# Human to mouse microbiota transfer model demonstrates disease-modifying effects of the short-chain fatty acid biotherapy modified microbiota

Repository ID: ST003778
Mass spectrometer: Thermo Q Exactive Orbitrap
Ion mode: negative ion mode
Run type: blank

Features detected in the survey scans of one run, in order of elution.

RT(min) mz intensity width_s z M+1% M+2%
18.23 409.8249 5.1e4 43 - - -
18.23 411.8377 4.9e4 31 - - -
18.23 311.8914 3.9e4 35 - - -
18.24 227.9159 6.9e4 37 - - -
18.24 285.8779 6.8e4 40 - - -
18.24 452.8114 6.8e4 47 - - -
18.24 291.8953 6.1e4 34 - - -
18.24 314.8580 4.3e4 48 - - -
18.24 376.8398 3.7e4 42 - - -
18.28 238.9132 5.1e4 35 - - -
18.28 420.8214 4.2e4 45 - - -
18.29 367.8382 5.7e4 41 - - -
18.31 252.8920 6.3e4 29 - - -
18.32 446.7926 6.5e4 64 - - -
18.32 312.9167 4.7e4 43 - - -
18.32 329.8748 4.3e4 36 - - -
18.32 312.9011 3.8e4 40 - - -
18.34 387.8355 6.4e4 32 - - -
18.34 490.7908 4.1e4 9 - - -
18.36 359.8520 6.4e4 27 - - -
18.37 400.8676 5.7e4 37 - - -
18.37 417.8121 4.2e4 37 - - -
18.37 440.8178 3.9e4 27 - - -
18.37 594.7434 3.7e4 37 - - -
18.39 288.1565 6.1e4 160 - - -
18.41 498.7778 3.8e4 18 - - -
18.42 379.8485 4.7e4 36 - - -
18.42 323.8587 4.5e4 29 - - -
18.42 429.8239 3.9e4 38 - - -
18.44 309.8785 5.7e4 26 - - -
18.47 334.8546 5.0e4 39 - - -
18.47 398.8295 3.9e4 22 - - -
18.47 347.8589 3.6e4 42 - - -
18.50 386.8379 4.7e4 37 - - -
18.50 94.9904 3.9e4 38 - - -
18.52 519.7691 4.2e4 4 - - -
18.53 265.8955 4.5e4 36 - - -
18.55 352.8391 5.1e4 72 - - -
18.57 282.8972 6.0e4 104 - - -
18.57 395.8220 3.7e4 16 - - -
18.62 274.8557 5.4e4 55 - - -
18.62 482.7590 4.0e4 49 - - -
18.63 264.8988 1.6e5 237 - - -
18.63 365.8426 4.1e4 53 - - -
18.65 98.9668 1.6e5 49 - - -
18.65 364.8468 1.1e5 202 - - -
18.66 96.9638 1.0e5 4 - - -
18.66 291.8675 4.7e4 44 - - -
18.70 276.8470 8.1e4 30 - - -
18.73 96.9535 6.5e4 15 - - -
18.73 292.8568 6.4e4 44 - - -
18.73 208.8841 4.2e4 36 - - -
18.73 330.8424 4.1e4 27 - - -
18.74 400.8130 7.2e4 37 - - -
18.74 278.8702 4.3e4 20 - - -
18.74 158.0094 3.8e4 35 - - -
18.76 300.8655 1.0e5 31 - - -
18.76 418.7789 3.8e4 26 - - -
18.76 352.8226 3.6e4 14 - - -
18.78 180.9424 1.7e5 40 - - -
18.78 280.8724 8.7e4 90 - - -
18.78 516.7375 4.6e4 15 - - -
18.78 522.7493 3.9e4 18 - - -
18.78 232.8840 3.8e4 23 - - -
18.78 289.8555 3.7e4 27 - - -
18.79 134.9160 1.7e5 42 - - -
18.79 97.9594 5.8e4 31 - - -
18.79 332.8418 3.7e4 57 - - -
18.79 238.8787 3.6e4 24 - - -
18.81 176.9325 1.2e5 56 - - -
18.81 336.8599 1.1e5 25 - - -
18.81 396.7875 9.1e4 24 - - -
18.81 478.7908 5.3e4 20 - - -
18.81 210.9082 4.1e4 45 - - -
18.81 538.7188 4.1e4 17 - - -
18.81 316.8398 4.0e4 42 - - -
18.83 254.8552 1.5e5 26 - - -
18.83 294.8487 1.4e5 30 - - -
18.83 174.9085 1.2e5 61 - - -
18.83 136.9526 1.2e5 35 - - -
18.83 271.8716 5.4e4 41 - - -
18.83 218.9054 3.9e4 17 - - -
18.84 380.8218 1.2e5 32 - - -
18.84 240.8798 1.0e5 78 - - -
18.84 358.8431 8.3e4 21 - - -
18.84 232.8737 7.9e4 23 - - -
18.84 374.8040 7.7e4 21 - - -
18.84 402.8050 7.6e4 31 - - -
18.84 96.9536 6.8e4 17 - - -
18.84 424.7998 5.6e4 48 - - -
18.84 340.8268 5.3e4 66 - - -
18.84 257.8652 4.8e4 18 - - -
18.84 174.9372 4.7e4 17 - - -
18.84 149.0091 4.1e4 99 - - -
18.84 318.8629 3.9e4 31 - - -
18.84 283.8802 3.7e4 40 - - -
18.86 226.8857 4.4e4 39 - - -
18.86 218.8893 3.9e4 35 - - -
18.86 154.9134 3.8e4 33 - - -
18.87 120.9378 7.9e4 39 - - -
